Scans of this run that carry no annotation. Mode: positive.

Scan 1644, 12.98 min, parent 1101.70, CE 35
339.17 / 51;
485.26 / 144;
486.26 / 131;
504.25 / 46;
514.30 / 48;
607.23 / 92;
647.24 / 217;
648.31 / 76;
665.26 / 999;
666.34 / 354;
745.43 / 60;
834.20 / 68;
859.25 / 38;
892.44 / 153;
1043.42 / 304;
1044.37 / 105;
1083.57 / 310;
1084.68 / 135

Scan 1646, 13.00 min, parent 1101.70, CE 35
339.25 / 37;
485.32 / 144;
486.22 / 80;
504.27 / 42;
607.25 / 78;
632.40 / 47;
647.28 / 256;
648.36 / 86;
665.26 / 999;
666.36 / 300;
859.49 / 51;
891.44 / 49;
892.33 / 123;
970.44 / 42;
1043.39 / 346;
1044.52 / 89;
1083.58 / 262;
1084.58 / 154

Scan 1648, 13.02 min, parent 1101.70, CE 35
339.20 / 69;
485.36 / 106;
486.25 / 105;
607.27 / 128;
632.31 / 48;
647.22 / 228;
648.20 / 81;
665.28 / 999;
666.35 / 302;
730.27 / 34;
745.31 / 37;
834.31 / 51;
891.50 / 50;
892.30 / 143;
1043.43 / 348;
1044.56 / 84;
1083.49 / 280;
1084.56 / 139

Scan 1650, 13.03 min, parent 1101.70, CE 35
339.25 / 61;
485.22 / 112;
486.17 / 106;
504.26 / 40;
607.27 / 92;
632.30 / 47;
647.27 / 235;
648.29 / 74;
665.29 / 999;
666.31 / 284;
834.14 / 58;
891.65 / 59;
892.42 / 127;
988.53 / 44;
1043.41 / 344;
1044.51 / 93;
1083.59 / 238;
1084.56 / 128

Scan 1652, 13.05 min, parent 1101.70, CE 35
339.22 / 49;
485.28 / 122;
486.25 / 103;
514.39 / 43;
607.28 / 100;
647.26 / 227;
648.35 / 50;
665.28 / 999;
666.31 / 219;
745.40 / 51;
834.34 / 44;
859.51 / 35;
891.39 / 54;
892.32 / 140;
1043.38 / 340;
1044.61 / 52;
1083.53 / 266;
1084.56 / 118

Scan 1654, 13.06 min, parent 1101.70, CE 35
339.21 / 54;
485.24 / 113;
486.26 / 104;
504.28 / 58;
598.31 / 46;
607.24 / 70;
632.27 / 45;
647.25 / 276;
648.39 / 81;
665.32 / 999;
666.27 / 311;
834.28 / 46;
892.32 / 152;
988.43 / 48;
1043.38 / 333;
1044.58 / 106;
1083.51 / 171;
1084.64 / 117

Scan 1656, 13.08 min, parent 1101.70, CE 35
485.30 / 161;
486.30 / 103;
504.19 / 40;
514.24 / 42;
607.20 / 116;
647.23 / 202;
648.33 / 60;
665.26 / 999;
666.33 / 277;
745.24 / 52;
834.24 / 76;
859.41 / 40;
891.55 / 72;
892.46 / 84;
1043.36 / 381;
1044.43 / 139;
1083.52 / 250;
1084.62 / 142

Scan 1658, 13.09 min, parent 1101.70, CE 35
339.16 / 45;
485.19 / 123;
486.27 / 123;
504.27 / 35;
607.33 / 92;
632.32 / 60;
647.26 / 217;
648.34 / 82;
665.25 / 999;
666.31 / 238;
745.34 / 38;
859.39 / 45;
891.78 / 77;
892.48 / 96;
1043.39 / 300;
1044.56 / 73;
1083.66 / 238;
1084.75 / 85

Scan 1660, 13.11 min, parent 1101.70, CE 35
339.23 / 55;
485.24 / 142;
486.36 / 57;
514.24 / 36;
607.40 / 87;
632.38 / 35;
647.23 / 187;
648.36 / 64;
665.27 / 999;
666.35 / 236;
745.35 / 57;
834.39 / 39;
891.31 / 37;
892.34 / 109;
1043.44 / 338;
1044.55 / 85;
1083.58 / 204;
1084.57 / 123

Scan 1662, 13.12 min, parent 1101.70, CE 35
339.20 / 42;
485.33 / 126;
486.19 / 123;
504.21 / 44;
607.28 / 87;
647.27 / 207;
648.29 / 52;
665.28 / 999;
666.33 / 295;
745.31 / 36;
859.30 / 40;
891.60 / 58;
892.37 / 96;
970.46 / 30;
1043.35 / 300;
1044.50 / 78;
1083.52 / 228;
1084.64 / 121

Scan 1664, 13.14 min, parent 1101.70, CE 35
339.26 / 64;
485.24 / 140;
486.22 / 67;
504.22 / 41;
607.25 / 116;
608.38 / 37;
647.30 / 213;
648.40 / 53;
665.26 / 999;
666.32 / 259;
745.28 / 35;
834.42 / 35;
891.54 / 61;
892.36 / 105;
1043.37 / 305;
1044.43 / 57;
1083.45 / 225;
1084.56 / 118

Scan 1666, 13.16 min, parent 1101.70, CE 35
339.19 / 61;
485.31 / 112;
486.29 / 98;
504.28 / 35;
607.24 / 101;
632.26 / 29;
647.24 / 218;
648.36 / 89;
665.26 / 999;
666.35 / 292;
745.21 / 28;
891.36 / 55;
892.33 / 142;
988.37 / 35;
1043.38 / 316;
1044.34 / 78;
1083.55 / 179;
1084.57 / 134

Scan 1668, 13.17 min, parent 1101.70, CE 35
339.26 / 57;
485.20 / 112;
486.29 / 116;
607.33 / 96;
632.37 / 57;
647.24 / 211;
648.25 / 75;
665.27 / 999;
666.27 / 277;
745.45 / 39;
834.47 / 39;
859.43 / 46;
891.40 / 57;
892.32 / 125;
1043.38 / 353;
1044.50 / 72;
1083.53 / 220;
1084.56 / 120

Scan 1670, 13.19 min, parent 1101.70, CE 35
339.18 / 37;
485.21 / 118;
486.27 / 77;
504.33 / 52;
607.29 / 80;
632.31 / 37;
647.28 / 192;
648.30 / 93;
665.24 / 999;
666.33 / 229;
834.36 / 56;
891.40 / 41;
892.36 / 130;
988.41 / 45;
1043.38 / 315;
1044.65 / 88;
1083.63 / 197;
1084.68 / 96

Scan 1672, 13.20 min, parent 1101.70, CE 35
339.16 / 47;
485.35 / 123;
486.32 / 71;
504.36 / 51;
607.24 / 65;
647.23 / 180;
648.28 / 56;
664.69 / 57;
665.30 / 999;
666.27 / 292;
745.33 / 42;
834.32 / 43;
859.39 / 44;
892.37 / 117;
1043.42 / 290;
1044.49 / 46;
1083.52 / 200;
1084.63 / 124

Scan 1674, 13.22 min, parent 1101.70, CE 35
339.24 / 54;
391.19 / 49;
485.28 / 171;
486.30 / 120;
504.13 / 39;
607.25 / 111;
647.34 / 243;
648.38 / 46;
665.28 / 999;
666.36 / 321;
745.31 / 41;
834.38 / 63;
891.61 / 78;
892.44 / 113;
1043.40 / 306;
1044.43 / 119;
1083.54 / 214;
1084.68 / 129

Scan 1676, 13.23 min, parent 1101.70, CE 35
339.21 / 57;
391.28 / 52;
485.27 / 94;
486.26 / 130;
607.34 / 77;
632.25 / 49;
647.28 / 260;
648.34 / 62;
665.23 / 999;
666.34 / 327;
834.32 / 49;
859.32 / 44;
891.47 / 72;
892.41 / 116;
1043.47 / 389;
1044.54 / 105;
1083.47 / 210;
1084.66 / 104

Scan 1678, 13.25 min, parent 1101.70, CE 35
339.22 / 61;
485.30 / 135;
486.20 / 102;
504.42 / 44;
514.24 / 45;
607.37 / 122;
647.29 / 195;
648.37 / 85;
665.25 / 999;
666.34 / 277;
834.35 / 42;
859.10 / 42;
891.38 / 41;
892.37 / 138;
1043.43 / 346;
1044.52 / 69;
1083.60 / 226;
1084.59 / 107

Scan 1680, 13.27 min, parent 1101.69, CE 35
339.26 / 57;
485.30 / 117;
486.18 / 97;
504.26 / 55;
607.29 / 103;
647.22 / 163;
648.25 / 97;
665.27 / 999;
666.23 / 321;
745.42 / 39;
834.42 / 46;
891.68 / 42;
892.38 / 113;
893.36 / 49;
1043.36 / 330;
1044.37 / 99;
1083.59 / 268;
1084.62 / 113

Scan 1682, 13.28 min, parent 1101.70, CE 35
339.13 / 51;
485.19 / 78;
486.26 / 108;
504.29 / 55;
536.19 / 43;
607.29 / 87;
608.26 / 47;
647.29 / 217;
648.39 / 58;
665.31 / 999;
666.39 / 291;
834.36 / 51;
891.40 / 46;
892.41 / 150;
1043.46 / 309;
1044.60 / 107;
1083.55 / 255;
1084.56 / 149

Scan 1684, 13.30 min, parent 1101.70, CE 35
339.14 / 44;
485.27 / 115;
486.27 / 117;
607.21 / 99;
632.23 / 49;
647.30 / 237;
648.40 / 103;
665.24 / 999;
666.26 / 305;
745.42 / 46;
834.28 / 59;
859.14 / 43;
891.22 / 35;
892.24 / 141;
1043.44 / 441;
1044.51 / 93;
1083.57 / 214;
1084.59 / 120

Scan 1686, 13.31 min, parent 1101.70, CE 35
339.17 / 55;
391.20 / 35;
485.35 / 131;
486.34 / 96;
514.19 / 51;
598.06 / 32;
607.29 / 67;
647.28 / 189;
648.38 / 74;
665.23 / 999;
666.34 / 247;
834.42 / 32;
891.29 / 34;
892.37 / 127;
1043.41 / 311;
1044.60 / 63;
1083.57 / 211;
1084.55 / 98

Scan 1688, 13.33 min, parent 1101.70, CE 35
339.16 / 61;
485.24 / 103;
486.18 / 108;
607.35 / 96;
632.42 / 43;
647.29 / 242;
648.38 / 63;
665.26 / 999;
666.24 / 289;
834.48 / 42;
859.37 / 49;
891.19 / 41;
892.28 / 155;
893.43 / 44;
1043.41 / 312;
1044.54 / 98;
1083.64 / 212;
1084.66 / 132

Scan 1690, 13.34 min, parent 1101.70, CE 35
339.17 / 77;
391.35 / 37;
485.32 / 116;
486.32 / 119;
504.28 / 46;
607.23 / 104;
632.28 / 67;
647.29 / 229;
648.21 / 94;
665.31 / 999;
666.34 / 301;
859.63 / 38;
892.33 / 155;
988.44 / 42;
1043.41 / 370;
1044.53 / 84;
1083.57 / 212;
1084.66 / 126

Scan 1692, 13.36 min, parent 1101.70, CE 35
391.32 / 52;
485.30 / 145;
486.28 / 135;
598.42 / 45;
607.30 / 93;
647.27 / 222;
648.33 / 88;
665.29 / 999;
666.36 / 383;
745.43 / 62;
859.37 / 45;
891.55 / 67;
892.38 / 152;
893.44 / 43;
1043.36 / 363;
1044.47 / 100;
1083.64 / 286;
1084.61 / 145

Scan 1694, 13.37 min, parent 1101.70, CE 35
485.27 / 76;
486.28 / 99;
607.32 / 77;
632.30 / 41;
633.33 / 40;
647.26 / 183;
648.34 / 87;
665.24 / 999;
666.25 / 390;
667.17 / 68;
859.38 / 46;
892.35 / 154;
893.37 / 57;
1043.40 / 363;
1044.46 / 188;
1083.59 / 213;
1084.54 / 118;
1085.69 / 62

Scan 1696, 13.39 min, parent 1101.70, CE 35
339.19 / 32;
485.27 / 135;
486.21 / 98;
504.21 / 38;
607.32 / 121;
632.26 / 47;
647.24 / 236;
648.35 / 72;
665.29 / 999;
666.35 / 306;
834.40 / 34;
891.66 / 72;
892.42 / 112;
970.40 / 39;
1043.38 / 342;
1044.19 / 39;
1083.53 / 201;
1084.67 / 132

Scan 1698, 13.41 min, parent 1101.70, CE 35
339.13 / 71;
485.29 / 106;
486.29 / 107;
504.19 / 44;
598.24 / 37;
607.23 / 89;
647.26 / 191;
648.23 / 55;
665.26 / 999;
666.27 / 245;
745.39 / 36;
834.33 / 37;
891.43 / 69;
892.31 / 113;
1043.39 / 307;
1044.47 / 62;
1083.50 / 201;
1084.55 / 135

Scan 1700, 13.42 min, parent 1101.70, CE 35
339.21 / 61;
485.19 / 114;
486.21 / 93;
504.24 / 56;
607.30 / 99;
632.38 / 53;
647.26 / 221;
648.32 / 72;
665.21 / 999;
666.30 / 212;
745.28 / 40;
859.23 / 54;
891.38 / 56;
892.31 / 154;
1043.36 / 307;
1044.39 / 72;
1083.51 / 242;
1084.60 / 158

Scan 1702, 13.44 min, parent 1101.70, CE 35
339.22 / 72;
485.26 / 137;
486.17 / 82;
504.30 / 40;
607.31 / 101;
632.46 / 67;
647.34 / 233;
648.33 / 54;
665.24 / 999;
666.26 / 293;
745.26 / 49;
859.52 / 35;
891.37 / 66;
892.36 / 113;
1043.44 / 355;
1044.42 / 84;
1083.63 / 236;
1084.58 / 81

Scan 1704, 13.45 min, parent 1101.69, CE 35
339.11 / 35;
485.25 / 117;
486.30 / 112;
504.21 / 46;
514.15 / 32;
607.32 / 94;
632.27 / 48;
647.24 / 226;
648.39 / 72;
665.30 / 999;
666.37 / 233;
745.59 / 37;
891.72 / 49;
892.50 / 109;
1043.39 / 356;
1044.50 / 99;
1083.56 / 265;
1084.57 / 99

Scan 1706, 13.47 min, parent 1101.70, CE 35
339.10 / 70;
485.21 / 139;
486.25 / 97;
504.15 / 49;
607.31 / 91;
632.28 / 50;
647.29 / 210;
648.34 / 81;
665.24 / 999;
666.30 / 244;
834.30 / 63;
859.50 / 47;
891.45 / 43;
892.34 / 122;
1043.34 / 266;
1044.42 / 87;
1083.54 / 193;
1084.51 / 95

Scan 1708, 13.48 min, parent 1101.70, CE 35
339.14 / 63;
485.19 / 149;
486.17 / 102;
504.16 / 42;
536.25 / 43;
607.27 / 86;
647.21 / 198;
648.38 / 80;
665.26 / 999;
666.29 / 263;
834.34 / 46;
859.34 / 39;
891.42 / 52;
892.32 / 115;
1043.42 / 352;
1044.49 / 61;
1083.53 / 171;
1084.50 / 126

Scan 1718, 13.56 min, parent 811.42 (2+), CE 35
665.75 / 47;
666.51 / 59;
679.79 / 212;
680.61 / 284;
722.52 / 108;
727.82 / 33;
736.56 / 999;
737.56 / 178;
787.82 / 93;
788.48 / 92;
793.61 / 91;
801.73 / 96;
994.47 / 49;
1065.50 / 60;
1164.55 / 124;
1165.57 / 96;
1166.59 / 38;
1221.60 / 56

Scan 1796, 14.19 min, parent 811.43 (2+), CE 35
665.83 / 63;
666.43 / 57;
679.80 / 216;
680.54 / 232;
722.60 / 126;
727.93 / 39;
736.58 / 999;
737.51 / 158;
788.09 / 170;
789.04 / 32;
793.24 / 54;
801.76 / 99;
994.34 / 33;
1065.48 / 50;
1066.51 / 37;
1164.57 / 107;
1165.59 / 80;
1221.55 / 55

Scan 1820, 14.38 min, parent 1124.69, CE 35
863.43 / 17;
881.41 / 13;
898.54 / 17;
948.60 / 14;
994.59 / 85;
995.60 / 54;
996.65 / 16;
1037.60 / 34;
1038.57 / 24;
1061.55 / 14;
1065.57 / 999;
1066.62 / 638;
1067.63 / 199;
1095.62 / 39;
1096.58 / 20;
1105.62 / 244;
1106.66 / 149;
1107.59 / 57

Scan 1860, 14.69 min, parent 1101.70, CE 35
339.21 / 44;
485.27 / 109;
486.35 / 63;
536.26 / 37;
607.26 / 81;
632.20 / 45;
647.23 / 222;
648.24 / 88;
665.29 / 999;
666.36 / 274;
745.35 / 44;
859.39 / 42;
891.45 / 44;
892.36 / 118;
1043.47 / 335;
1044.60 / 67;
1083.56 / 228;
1084.74 / 91

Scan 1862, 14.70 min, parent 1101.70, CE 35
339.14 / 61;
485.27 / 167;
486.34 / 86;
504.33 / 46;
514.22 / 35;
607.20 / 115;
632.39 / 37;
647.27 / 248;
648.43 / 86;
665.28 / 999;
666.27 / 268;
834.29 / 58;
859.44 / 33;
892.40 / 130;
1043.38 / 400;
1044.56 / 59;
1083.53 / 251;
1084.60 / 119

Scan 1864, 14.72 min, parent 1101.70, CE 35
339.27 / 32;
485.31 / 120;
486.27 / 95;
504.30 / 42;
607.30 / 97;
632.18 / 66;
647.22 / 213;
648.24 / 75;
665.31 / 999;
666.29 / 294;
745.35 / 49;
834.41 / 37;
891.32 / 67;
892.31 / 150;
1043.40 / 338;
1044.38 / 104;
1083.53 / 230;
1084.58 / 117

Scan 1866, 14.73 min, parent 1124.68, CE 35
863.40 / 22;
864.56 / 14;
881.66 / 14;
898.61 / 13;
994.63 / 76;
995.62 / 52;
996.55 / 12;
1037.62 / 41;
1038.61 / 22;
1065.62 / 999;
1066.60 / 646;
1067.64 / 182;
1095.54 / 37;
1096.59 / 20;
1097.59 / 12;
1105.64 / 229;
1106.68 / 146;
1107.70 / 49

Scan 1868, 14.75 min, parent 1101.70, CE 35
339.12 / 77;
485.36 / 166;
486.30 / 88;
504.16 / 36;
607.21 / 95;
632.39 / 47;
647.29 / 220;
648.36 / 83;
665.26 / 999;
666.37 / 264;
745.39 / 40;
859.51 / 35;
891.28 / 49;
892.38 / 165;
1043.42 / 327;
1044.48 / 89;
1083.58 / 203;
1084.53 / 134

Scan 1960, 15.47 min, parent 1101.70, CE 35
339.27 / 50;
485.23 / 128;
486.18 / 132;
504.29 / 37;
536.23 / 37;
607.21 / 101;
632.41 / 40;
647.27 / 230;
648.29 / 77;
665.28 / 999;
666.34 / 294;
834.27 / 68;
891.24 / 57;
892.38 / 175;
1043.34 / 392;
1044.48 / 93;
1083.54 / 237;
1084.62 / 105

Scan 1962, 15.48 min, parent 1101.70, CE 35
339.18 / 36;
485.31 / 161;
486.31 / 87;
504.29 / 35;
514.35 / 30;
607.32 / 93;
647.22 / 206;
648.21 / 44;
665.30 / 999;
666.21 / 220;
745.55 / 35;
859.43 / 42;
891.65 / 95;
892.37 / 111;
1043.40 / 361;
1044.40 / 53;
1083.61 / 202;
1084.59 / 108

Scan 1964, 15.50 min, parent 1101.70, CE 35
357.13 / 35;
485.29 / 113;
486.24 / 95;
504.23 / 46;
536.06 / 47;
607.20 / 87;
632.27 / 37;
647.26 / 186;
648.27 / 57;
665.25 / 999;
666.29 / 261;
859.41 / 54;
891.62 / 57;
892.42 / 111;
1043.36 / 378;
1044.47 / 90;
1083.45 / 186;
1084.60 / 149

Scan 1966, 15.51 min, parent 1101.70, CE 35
339.27 / 76;
485.20 / 158;
486.30 / 111;
607.23 / 101;
632.36 / 52;
647.31 / 201;
648.25 / 77;
665.24 / 999;
666.32 / 357;
834.27 / 56;
859.43 / 55;
891.32 / 48;
892.28 / 146;
988.56 / 52;
1043.40 / 319;
1044.39 / 94;
1083.59 / 204;
1084.55 / 140

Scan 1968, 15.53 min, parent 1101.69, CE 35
339.21 / 65;
485.40 / 114;
486.32 / 125;
514.26 / 34;
607.33 / 88;
632.18 / 43;
647.19 / 209;
648.33 / 73;
665.26 / 999;
666.28 / 257;
859.48 / 38;
891.63 / 79;
892.41 / 95;
893.43 / 36;
1043.45 / 322;
1044.40 / 92;
1083.59 / 186;
1084.66 / 108

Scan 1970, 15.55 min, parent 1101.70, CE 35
339.16 / 46;
485.23 / 116;
486.27 / 102;
514.28 / 33;
607.26 / 115;
632.38 / 30;
647.28 / 244;
648.30 / 82;
665.22 / 999;
666.34 / 300;
745.37 / 33;
834.09 / 74;
891.55 / 52;
892.41 / 149;
1043.40 / 338;
1044.41 / 103;
1083.57 / 227;
1084.66 / 151

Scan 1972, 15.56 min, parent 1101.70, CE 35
339.09 / 65;
485.23 / 135;
486.19 / 98;
536.36 / 52;
607.27 / 134;
632.33 / 46;
647.25 / 234;
648.27 / 72;
665.24 / 999;
666.24 / 290;
745.40 / 41;
834.35 / 41;
891.31 / 45;
892.33 / 146;
1043.39 / 271;
1044.50 / 68;
1083.52 / 223;
1084.68 / 136

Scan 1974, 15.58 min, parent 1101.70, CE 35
339.19 / 47;
485.26 / 154;
486.24 / 80;
607.24 / 103;
632.29 / 51;
647.20 / 212;
648.15 / 61;
665.27 / 999;
666.30 / 274;
745.30 / 53;
834.36 / 50;
859.36 / 55;
891.45 / 54;
892.37 / 146;
1043.38 / 331;
1044.35 / 100;
1083.60 / 200;
1084.65 / 127

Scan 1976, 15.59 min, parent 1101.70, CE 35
339.06 / 73;
485.24 / 143;
486.23 / 114;
504.32 / 53;
607.33 / 122;
632.27 / 57;
647.28 / 260;
648.37 / 47;
665.27 / 999;
666.24 / 268;
834.38 / 73;
859.32 / 52;
891.44 / 73;
892.31 / 156;
1043.40 / 390;
1044.55 / 86;
1083.57 / 205;
1084.62 / 180

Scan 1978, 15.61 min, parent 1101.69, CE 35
339.27 / 60;
485.30 / 147;
486.22 / 59;
504.14 / 59;
514.15 / 43;
536.12 / 42;
607.34 / 86;
647.30 / 255;
648.37 / 94;
665.20 / 999;
666.21 / 302;
834.43 / 43;
891.42 / 49;
892.41 / 117;
1043.34 / 318;
1044.34 / 74;
1083.54 / 251;
1084.56 / 144

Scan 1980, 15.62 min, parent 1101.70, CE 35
339.13 / 48;
485.28 / 126;
486.24 / 96;
504.32 / 35;
607.15 / 84;
647.20 / 216;
648.25 / 62;
665.30 / 999;
666.34 / 300;
859.39 / 37;
891.46 / 66;
892.33 / 130;
893.41 / 36;
970.55 / 36;
1043.40 / 300;
1044.44 / 105;
1083.53 / 198;
1084.70 / 121

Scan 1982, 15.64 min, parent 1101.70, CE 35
339.16 / 60;
485.40 / 135;
486.22 / 93;
504.08 / 35;
514.28 / 41;
607.33 / 100;
632.38 / 56;
647.31 / 228;
648.34 / 62;
665.22 / 999;
666.28 / 276;
891.77 / 66;
892.47 / 89;
988.45 / 36;
1043.43 / 305;
1044.48 / 64;
1083.56 / 245;
1084.54 / 114

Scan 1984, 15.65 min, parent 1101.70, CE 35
339.13 / 67;
485.30 / 138;
486.22 / 106;
504.26 / 43;
607.30 / 79;
608.34 / 53;
647.24 / 270;
648.35 / 73;
665.23 / 999;
666.25 / 353;
745.30 / 39;
834.27 / 52;
891.50 / 44;
892.38 / 119;
1043.42 / 365;
1044.55 / 77;
1083.54 / 243;
1084.61 / 129

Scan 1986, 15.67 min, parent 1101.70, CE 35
339.08 / 45;
485.32 / 152;
486.28 / 72;
607.26 / 87;
632.35 / 41;
647.28 / 202;
648.23 / 64;
665.25 / 999;
666.35 / 273;
745.33 / 44;
834.13 / 64;
859.32 / 63;
891.44 / 39;
892.31 / 127;
1043.37 / 315;
1044.50 / 91;
1083.57 / 181;
1084.53 / 86

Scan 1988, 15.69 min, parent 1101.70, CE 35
339.22 / 59;
485.20 / 136;
486.14 / 112;
536.19 / 56;
598.29 / 45;
607.27 / 92;
632.23 / 49;
647.22 / 266;
648.33 / 101;
665.30 / 999;
666.40 / 279;
891.40 / 61;
892.37 / 174;
893.28 / 40;
1043.37 / 398;
1044.48 / 77;
1083.52 / 272;
1084.69 / 133

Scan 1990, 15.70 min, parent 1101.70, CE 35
339.08 / 43;
485.30 / 135;
486.28 / 87;
504.34 / 42;
514.31 / 40;
607.34 / 67;
632.14 / 40;
647.22 / 214;
648.33 / 83;
665.25 / 999;
666.29 / 282;
834.16 / 47;
891.46 / 45;
892.30 / 110;
1043.39 / 290;
1044.59 / 90;
1083.57 / 268;
1084.62 / 101

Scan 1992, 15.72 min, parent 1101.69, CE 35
339.25 / 54;
485.25 / 130;
486.24 / 121;
504.29 / 46;
536.30 / 42;
607.29 / 90;
647.28 / 174;
648.39 / 80;
665.27 / 999;
666.34 / 239;
834.33 / 52;
891.32 / 41;
892.35 / 152;
893.55 / 43;
1043.38 / 367;
1044.54 / 76;
1083.59 / 197;
1084.57 / 110

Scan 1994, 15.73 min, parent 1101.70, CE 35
339.24 / 60;
485.24 / 130;
486.30 / 82;
504.20 / 44;
607.27 / 84;
632.29 / 44;
647.29 / 201;
648.35 / 69;
665.28 / 999;
666.38 / 249;
834.34 / 56;
891.57 / 57;
892.33 / 119;
893.14 / 40;
1043.40 / 360;
1044.48 / 87;
1083.55 / 201;
1084.63 / 129

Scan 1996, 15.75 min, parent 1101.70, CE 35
339.17 / 39;
485.30 / 85;
486.16 / 97;
504.42 / 38;
536.36 / 33;
607.32 / 82;
632.30 / 38;
647.24 / 144;
648.36 / 77;
665.27 / 999;
666.42 / 272;
859.43 / 46;
892.18 / 104;
893.21 / 33;
1043.44 / 333;
1044.57 / 55;
1083.50 / 223;
1084.63 / 124

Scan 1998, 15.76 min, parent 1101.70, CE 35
339.23 / 52;
485.31 / 135;
486.27 / 106;
504.27 / 46;
514.18 / 38;
607.29 / 105;
632.40 / 52;
647.31 / 256;
648.28 / 74;
665.26 / 999;
666.26 / 313;
834.28 / 47;
891.49 / 49;
892.33 / 153;
1043.43 / 343;
1044.54 / 68;
1083.55 / 202;
1084.66 / 149

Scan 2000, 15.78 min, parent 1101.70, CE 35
339.25 / 45;
485.34 / 125;
486.31 / 96;
504.24 / 60;
536.19 / 48;
607.38 / 84;
647.26 / 200;
648.33 / 74;
665.30 / 999;
666.32 / 301;
745.38 / 42;
834.28 / 44;
891.40 / 61;
892.34 / 183;
1043.38 / 322;
1044.40 / 109;
1083.58 / 181;
1084.58 / 129

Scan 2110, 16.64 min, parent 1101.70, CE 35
339.26 / 38;
485.23 / 110;
486.20 / 89;
504.23 / 39;
607.26 / 62;
632.30 / 30;
647.25 / 231;
648.28 / 51;
665.25 / 999;
666.32 / 229;
834.33 / 33;
859.33 / 41;
891.40 / 49;
892.37 / 141;
1043.41 / 327;
1044.45 / 65;
1083.51 / 216;
1084.57 / 99

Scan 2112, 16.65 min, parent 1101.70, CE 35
339.19 / 64;
485.22 / 102;
486.20 / 139;
536.16 / 38;
607.29 / 87;
647.23 / 223;
648.37 / 61;
665.30 / 999;
666.35 / 306;
834.42 / 74;
859.32 / 42;
891.43 / 76;
892.39 / 146;
893.31 / 43;
1043.41 / 377;
1044.39 / 110;
1083.54 / 246;
1084.63 / 128

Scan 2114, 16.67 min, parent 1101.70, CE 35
339.31 / 60;
485.24 / 141;
486.26 / 98;
536.32 / 34;
607.26 / 101;
632.33 / 36;
647.23 / 206;
648.30 / 69;
665.24 / 999;
666.35 / 297;
834.35 / 55;
891.32 / 40;
892.29 / 151;
988.33 / 35;
1043.42 / 362;
1044.46 / 81;
1083.48 / 235;
1084.57 / 144

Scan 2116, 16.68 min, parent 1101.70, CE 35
339.18 / 43;
485.27 / 130;
486.20 / 115;
598.21 / 46;
607.34 / 64;
632.32 / 62;
647.31 / 226;
648.27 / 84;
665.26 / 999;
666.31 / 260;
745.28 / 41;
834.31 / 50;
891.62 / 59;
892.37 / 104;
1043.38 / 372;
1044.45 / 85;
1083.57 / 204;
1084.66 / 111

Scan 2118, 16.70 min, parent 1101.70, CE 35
339.24 / 70;
485.25 / 116;
486.28 / 115;
536.19 / 35;
607.29 / 82;
647.24 / 276;
648.34 / 99;
665.24 / 999;
666.38 / 292;
745.26 / 57;
834.31 / 52;
859.38 / 45;
891.58 / 58;
892.38 / 115;
1043.37 / 334;
1044.38 / 88;
1083.58 / 248;
1084.69 / 97

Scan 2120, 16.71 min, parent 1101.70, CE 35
339.16 / 60;
485.25 / 111;
486.27 / 99;
607.32 / 85;
632.12 / 39;
647.19 / 194;
648.36 / 98;
665.27 / 999;
666.28 / 265;
745.31 / 48;
834.29 / 37;
859.35 / 42;
891.46 / 58;
892.35 / 157;
1043.34 / 324;
1044.41 / 81;
1083.51 / 227;
1084.62 / 124

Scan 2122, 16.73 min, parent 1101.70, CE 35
339.30 / 65;
485.21 / 114;
486.20 / 97;
504.24 / 60;
536.05 / 39;
607.28 / 118;
647.25 / 165;
648.30 / 84;
665.24 / 999;
666.34 / 270;
859.32 / 45;
891.65 / 68;
892.38 / 108;
893.37 / 38;
1043.42 / 322;
1044.48 / 79;
1083.58 / 216;
1084.54 / 150

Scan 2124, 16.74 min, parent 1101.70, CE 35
339.15 / 52;
485.26 / 95;
486.24 / 82;
504.19 / 41;
536.32 / 44;
607.30 / 121;
632.54 / 48;
647.26 / 200;
648.38 / 92;
665.25 / 999;
666.35 / 291;
745.33 / 49;
834.30 / 61;
892.31 / 174;
1043.42 / 346;
1044.35 / 97;
1083.49 / 225;
1084.70 / 104

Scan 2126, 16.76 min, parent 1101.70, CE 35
339.19 / 54;
485.30 / 147;
486.29 / 79;
607.33 / 82;
632.25 / 36;
647.26 / 187;
648.34 / 57;
665.27 / 999;
666.26 / 263;
745.30 / 57;
834.34 / 33;
859.33 / 34;
891.35 / 54;
892.39 / 121;
1043.42 / 325;
1044.49 / 85;
1083.59 / 194;
1084.59 / 126

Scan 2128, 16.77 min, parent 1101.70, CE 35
339.21 / 49;
391.21 / 39;
485.26 / 116;
486.21 / 84;
607.28 / 116;
647.18 / 177;
648.26 / 77;
665.28 / 999;
666.29 / 307;
745.35 / 49;
859.33 / 57;
891.78 / 45;
892.44 / 106;
893.47 / 39;
1043.40 / 373;
1044.41 / 99;
1083.58 / 264;
1084.63 / 111

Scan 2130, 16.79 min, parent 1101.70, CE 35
339.16 / 57;
485.28 / 127;
486.23 / 113;
504.27 / 32;
607.31 / 100;
632.42 / 32;
647.27 / 215;
648.36 / 64;
665.25 / 999;
666.31 / 246;
834.36 / 42;
859.37 / 47;
891.66 / 52;
892.43 / 117;
1043.41 / 292;
1044.51 / 72;
1083.55 / 226;
1084.62 / 99

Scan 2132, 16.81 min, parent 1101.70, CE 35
339.20 / 72;
485.24 / 147;
486.29 / 122;
504.29 / 50;
607.25 / 94;
632.29 / 42;
647.22 / 253;
648.34 / 58;
665.26 / 999;
666.31 / 236;
834.31 / 57;
859.33 / 45;
891.52 / 68;
892.41 / 134;
1043.40 / 346;
1044.51 / 46;
1083.55 / 211;
1084.58 / 175

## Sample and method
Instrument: LTQ-FT (Thermo Fisher Scientific)
Sample: a blank or control run
Title: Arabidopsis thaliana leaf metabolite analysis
